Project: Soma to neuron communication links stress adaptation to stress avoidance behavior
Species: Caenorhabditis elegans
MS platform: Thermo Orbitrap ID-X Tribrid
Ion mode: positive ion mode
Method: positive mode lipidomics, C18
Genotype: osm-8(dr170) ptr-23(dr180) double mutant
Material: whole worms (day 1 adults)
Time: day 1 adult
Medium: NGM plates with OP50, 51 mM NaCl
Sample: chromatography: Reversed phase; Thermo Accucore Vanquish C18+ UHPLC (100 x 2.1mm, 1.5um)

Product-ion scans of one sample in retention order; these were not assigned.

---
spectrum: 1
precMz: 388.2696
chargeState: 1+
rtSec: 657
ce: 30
x: [53.9180, 88.1118, 285.3872]
abundance: [52, 100, 54]

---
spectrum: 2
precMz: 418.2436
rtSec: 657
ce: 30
x: [73.6214, 92.2277, 104.4127, 119.0398, 161.6659, 358.7551, 360.3189]
abundance: [90, 91, 99, 91, 85, 96, 100]

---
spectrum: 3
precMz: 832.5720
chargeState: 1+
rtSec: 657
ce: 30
x: [146.9814, 147.9841, 184.0730, 211.8374, 627.5299, 647.5015, 648.5049, 649.5071, 772.4947, 773.4999, 832.5684]
abundance: [70, 6, 65, 5, 10, 17, 53, 100, 11, 35, 16]

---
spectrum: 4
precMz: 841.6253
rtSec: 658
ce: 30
x: [91.9806, 144.1390, 146.9815, 184.0737, 185.0775, 266.9923, 326.1310, 347.7201, 353.3088, 487.2296, 637.5215, 659.5018, 783.4887]
abundance: [3, 3, 48, 45, 8, 3, 3, 3, 7, 4, 12, 100, 26]

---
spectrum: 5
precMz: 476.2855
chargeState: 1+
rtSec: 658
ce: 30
x: [52.4444, 59.2006, 64.4679, 70.1603, 83.8282, 88.1122, 166.4017, 341.1813, 460.0929]
abundance: [90, 98, 96, 96, 88, 100, 88, 92, 98]

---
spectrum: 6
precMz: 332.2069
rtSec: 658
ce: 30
x: [65.1283, 65.6790, 66.0122, 68.8869, 76.4003, 82.5909, 251.5020, 327.8002]
abundance: [81, 100, 93, 87, 86, 84, 96, 97]

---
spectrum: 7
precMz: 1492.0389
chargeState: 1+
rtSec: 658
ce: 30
x: [184.0735, 327.2883, 329.2783, 599.5061, 600.5071, 611.5099, 612.5023, 981.3810, 1118.8199]
abundance: [100, 39, 24, 68, 66, 71, 36, 26, 34]

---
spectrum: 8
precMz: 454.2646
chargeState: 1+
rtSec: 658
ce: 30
x: [77.0384, 82.5469, 100.2889]
abundance: [100, 86, 84]

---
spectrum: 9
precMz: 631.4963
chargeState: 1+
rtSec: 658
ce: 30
x: [199.8025, 276.0984, 418.2501, 474.3130, 475.3217, 530.3762, 531.3795, 586.4386]
abundance: [5, 5, 10, 100, 9, 89, 9, 48]

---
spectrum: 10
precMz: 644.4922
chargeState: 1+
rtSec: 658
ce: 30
x: [89.0596, 133.0860, 138.1582, 165.8085, 184.0728, 463.9980, 549.1896]
abundance: [52, 100, 29, 30, 41, 38, 31]

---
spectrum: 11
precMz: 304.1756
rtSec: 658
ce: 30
x: [51.2412, 51.6985, 51.8347, 54.5873, 59.6276, 104.7434, 222.3192]
abundance: [88, 97, 91, 96, 100, 96, 99]

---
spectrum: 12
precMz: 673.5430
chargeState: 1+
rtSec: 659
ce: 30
x: [88.1119, 378.8275]
abundance: [100, 3]

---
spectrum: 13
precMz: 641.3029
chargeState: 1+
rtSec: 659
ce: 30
x: [74.9861, 79.0088, 250.3101, 424.0101]
abundance: [94, 89, 88, 100]

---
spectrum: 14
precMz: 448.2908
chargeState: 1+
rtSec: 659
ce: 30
x: [88.1120, 104.7593, 167.8717, 173.2958, 207.4072]
abundance: [100, 57, 52, 59, 52]

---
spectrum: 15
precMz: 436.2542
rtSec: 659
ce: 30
x: [57.9029, 75.0226, 82.8974, 133.9710, 149.0238, 286.0643, 347.0829]
abundance: [44, 38, 31, 42, 100, 36, 34]

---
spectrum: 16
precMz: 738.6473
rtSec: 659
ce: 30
x: [96.9082, 120.0377, 184.0731, 241.0783, 689.5846, 725.1463]
abundance: [4, 4, 100, 4, 4, 4]

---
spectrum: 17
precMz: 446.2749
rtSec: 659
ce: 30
x: [88.1120, 89.0117, 175.2260, 321.9012, 329.0996]
abundance: [100, 82, 92, 77, 87]

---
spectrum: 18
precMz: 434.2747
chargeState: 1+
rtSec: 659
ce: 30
x: [63.0062, 63.3823, 73.1297, 181.5232, 355.0681]
abundance: [89, 93, 93, 100, 98]

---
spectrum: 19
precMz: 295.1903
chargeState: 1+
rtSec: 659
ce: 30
x: [67.9749, 72.5028, 89.7259, 112.9548]
abundance: [82, 83, 77, 100]

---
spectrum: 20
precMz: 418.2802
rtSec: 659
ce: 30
x: [82.1987, 88.1122, 88.2747, 190.7231, 206.3180, 255.1969]
abundance: [87, 95, 100, 82, 88, 92]

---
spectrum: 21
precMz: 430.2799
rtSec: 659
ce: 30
x: [73.8518, 101.4878, 121.6584, 145.8528, 245.6079]
abundance: [76, 82, 79, 100, 72]

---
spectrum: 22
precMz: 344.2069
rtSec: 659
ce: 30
x: [80.0112, 88.1119, 244.2714, 328.7504]
abundance: [58, 100, 70, 59]

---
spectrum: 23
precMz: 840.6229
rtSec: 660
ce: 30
x: [180.0363, 184.0732, 202.9861, 433.2192]
abundance: [11, 100, 12, 11]

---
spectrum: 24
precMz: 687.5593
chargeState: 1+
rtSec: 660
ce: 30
x: [102.1275, 178.1446, 393.7371, 475.3316, 494.4199]
abundance: [100, 6, 6, 5, 6]

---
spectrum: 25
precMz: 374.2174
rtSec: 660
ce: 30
x: [51.1459, 62.8485, 254.2684]
abundance: [94, 92, 100]

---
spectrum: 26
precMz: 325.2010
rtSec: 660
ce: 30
x: [51.3277, 51.3340, 56.2313, 78.2913, 117.4717, 121.4173, 148.8642, 186.9409, 263.4292, 291.3300]
abundance: [86, 87, 89, 87, 79, 84, 85, 100, 91, 81]

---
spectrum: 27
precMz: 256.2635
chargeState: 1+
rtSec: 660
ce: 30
x: [66.5374, 96.2660, 120.5464, 193.5975, 208.7364, 256.2637]
abundance: [15, 15, 13, 13, 12, 100]

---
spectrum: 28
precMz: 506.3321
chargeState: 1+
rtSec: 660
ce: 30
x: [143.9019, 149.5291, 267.8947, 474.7127]
abundance: [100, 77, 79, 82]

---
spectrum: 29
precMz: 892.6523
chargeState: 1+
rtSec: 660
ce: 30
x: [184.0741, 495.1996, 546.7406, 684.8489, 847.2580]
abundance: [100, 46, 44, 42, 46]

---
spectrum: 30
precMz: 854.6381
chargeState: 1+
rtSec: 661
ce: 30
x: [131.3372, 184.0738, 196.2852, 262.2278, 409.5822, 665.8348]
abundance: [27, 100, 26, 24, 32, 24]

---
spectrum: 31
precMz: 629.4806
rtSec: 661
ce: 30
x: [218.2787, 257.2190, 329.4081, 474.3116, 526.6251, 530.3764]
abundance: [42, 46, 47, 100, 49, 55]

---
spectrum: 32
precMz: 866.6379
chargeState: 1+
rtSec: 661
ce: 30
x: [184.0732, 808.5869]
abundance: [100, 6]

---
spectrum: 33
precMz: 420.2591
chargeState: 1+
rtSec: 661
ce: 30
x: [52.5062, 88.0232, 139.2087, 156.3783, 264.2639]
abundance: [100, 83, 95, 89, 86]

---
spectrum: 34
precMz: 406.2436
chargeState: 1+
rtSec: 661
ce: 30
x: [172.7894, 299.0724, 342.1749, 377.8111]
abundance: [83, 100, 84, 85]

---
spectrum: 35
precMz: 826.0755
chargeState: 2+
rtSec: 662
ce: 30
x: [184.0730, 185.0770, 186.0785, 187.0809, 343.8170, 526.3269, 619.1448, 647.4985, 659.4998, 783.4961]
abundance: [100, 15, 11, 5, 4, 6, 4, 9, 10, 5]

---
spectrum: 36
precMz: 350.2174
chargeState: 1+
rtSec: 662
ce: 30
x: [53.3675, 55.4022, 59.6534, 89.0530, 92.6833, 137.3347]
abundance: [100, 74, 75, 68, 72, 89]

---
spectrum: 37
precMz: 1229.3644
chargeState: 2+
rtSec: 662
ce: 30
x: [184.0735, 224.3322, 251.4430, 254.9662, 548.9874, 647.4956, 830.5740, 944.1254]
abundance: [100, 14, 13, 13, 12, 18, 20, 13]

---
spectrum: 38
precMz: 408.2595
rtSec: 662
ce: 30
x: [56.0052, 62.9697, 125.6051, 155.5345, 182.6273, 221.0808]
abundance: [100, 96, 88, 100, 80, 93]

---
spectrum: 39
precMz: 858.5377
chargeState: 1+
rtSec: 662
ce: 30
x: [95.0515, 162.9557, 189.7714, 266.2283, 637.5192, 799.4729]
abundance: [31, 100, 25, 29, 39, 99]

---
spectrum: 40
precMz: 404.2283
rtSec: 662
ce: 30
x: [60.0956, 63.6143, 86.3965, 95.0856, 121.5130, 212.6713, 233.6853]
abundance: [88, 76, 83, 84, 81, 78, 100]

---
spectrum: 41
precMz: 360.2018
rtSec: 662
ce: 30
x: [72.7667, 80.6242, 121.8406, 207.6785, 238.8122, 279.5616, 324.5581, 345.1285]
abundance: [87, 89, 80, 100, 82, 94, 92, 89]

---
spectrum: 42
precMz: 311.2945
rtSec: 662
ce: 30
x: [86.0008, 123.0811, 131.0670, 135.6947]
abundance: [77, 100, 69, 68]

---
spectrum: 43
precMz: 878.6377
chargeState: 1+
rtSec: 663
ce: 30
x: [184.0731, 820.5832]
abundance: [100, 6]

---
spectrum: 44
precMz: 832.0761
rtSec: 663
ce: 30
x: [124.9997, 146.9816, 184.0526, 184.0731, 185.0766, 524.3133, 626.5259, 647.5059, 648.5044, 649.5049, 659.4995, 660.5049, 772.5001, 773.5046, 783.4915, 784.4967]
abundance: [3, 45, 6, 100, 6, 9, 4, 8, 51, 11, 19, 7, 15, 4, 8, 4]

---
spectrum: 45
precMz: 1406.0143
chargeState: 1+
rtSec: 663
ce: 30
x: [184.0743, 424.4885, 840.9415, 958.0405]
abundance: [100, 31, 37, 35]

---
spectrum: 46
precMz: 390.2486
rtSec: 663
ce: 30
x: [84.9013, 149.0230, 167.0325, 280.8132]
abundance: [20, 100, 17, 19]

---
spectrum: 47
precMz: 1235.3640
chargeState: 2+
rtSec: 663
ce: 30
x: [184.0731, 241.1467, 524.3074, 659.5026, 660.5055, 783.4903, 820.5753, 821.6010, 842.5729, 1405.7775, 2239.8174]
abundance: [100, 7, 9, 14, 11, 13, 7, 9, 13, 8, 7]

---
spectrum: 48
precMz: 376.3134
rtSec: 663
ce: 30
x: [97.0654, 100.4448, 104.6191, 305.4518]
abundance: [97, 95, 81, 100]

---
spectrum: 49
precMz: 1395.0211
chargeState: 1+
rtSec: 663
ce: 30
x: [315.1866, 570.5669, 573.6202, 727.0730]
abundance: [92, 100, 93, 85]

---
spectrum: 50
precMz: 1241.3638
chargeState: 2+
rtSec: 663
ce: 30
x: [184.0733, 185.0771, 244.3118, 244.9398, 360.9278, 524.3156, 525.3135, 659.5051, 660.5065, 783.4960, 784.4933, 820.5858, 842.5662, 843.5689, 1325.7576]
abundance: [100, 5, 5, 5, 5, 13, 7, 35, 11, 17, 6, 14, 29, 7, 6]

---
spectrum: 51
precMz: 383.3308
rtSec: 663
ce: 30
x: [53.4646, 63.1867, 122.4989, 141.5085, 165.8210, 222.2193, 308.4444, 383.3310]
abundance: [27, 25, 32, 35, 26, 27, 26, 100]

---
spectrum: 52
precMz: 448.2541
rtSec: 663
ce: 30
x: [68.0045, 80.2703, 201.7458]
abundance: [94, 94, 100]

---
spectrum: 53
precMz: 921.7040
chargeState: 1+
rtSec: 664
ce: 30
x: [184.0740, 199.0660, 424.8370, 681.5729]
abundance: [100, 26, 31, 29]

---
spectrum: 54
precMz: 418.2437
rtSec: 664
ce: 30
x: [62.7814, 96.6665]
abundance: [100, 90]

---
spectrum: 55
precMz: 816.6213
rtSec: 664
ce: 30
x: [184.0739, 510.9131]
abundance: [100, 22]

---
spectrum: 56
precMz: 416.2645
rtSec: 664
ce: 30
x: [59.8280, 60.9125, 67.1793, 70.5897, 91.8472, 115.4683, 313.6358]
abundance: [87, 90, 94, 85, 94, 91, 100]

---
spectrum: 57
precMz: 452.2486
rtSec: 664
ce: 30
x: [50.2285, 50.4339, 66.9644, 90.9699, 121.2899, 143.9883, 195.5782, 277.6229]
abundance: [73, 89, 81, 77, 70, 82, 92, 100]

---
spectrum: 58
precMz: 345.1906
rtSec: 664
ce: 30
x: [59.4272, 64.5205, 70.1265, 76.5722, 81.6522, 129.9277, 172.4525, 188.9521]
abundance: [100, 89, 90, 92, 91, 89, 99, 93]

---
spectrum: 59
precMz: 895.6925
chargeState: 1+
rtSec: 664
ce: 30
x: [135.7254, 139.4284, 184.0742, 792.2154, 845.7563]
abundance: [69, 62, 100, 73, 72]

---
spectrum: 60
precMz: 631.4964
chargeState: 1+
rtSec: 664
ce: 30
x: [89.0500, 111.0106, 185.8966, 298.1859, 383.3441, 474.3115, 530.3721, 586.9694]
abundance: [27, 32, 30, 26, 29, 100, 66, 27]

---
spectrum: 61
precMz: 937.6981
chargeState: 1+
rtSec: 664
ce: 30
x: [146.8747, 164.9150, 184.0731, 185.0756, 247.2837, 249.8254, 300.0166, 301.0126, 302.0107, 518.3613, 524.3138, 629.7490, 820.5831]
abundance: [3, 4, 100, 3, 3, 3, 11, 8, 5, 5, 10, 3, 5]

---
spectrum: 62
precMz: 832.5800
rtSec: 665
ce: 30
x: [130.0186, 146.9817, 184.0732, 185.0769, 518.3584, 524.3148, 648.5098, 649.5047, 659.5008, 660.5087, 770.3865, 773.5085, 783.4803, 784.4953, 785.4903, 832.5739]
abundance: [3, 23, 100, 9, 4, 8, 7, 12, 14, 11, 3, 7, 4, 8, 3, 4]

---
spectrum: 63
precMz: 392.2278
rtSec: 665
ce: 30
x: [115.0756, 139.0762, 149.0232, 150.0269, 167.0339]
abundance: [11, 11, 100, 50, 15]
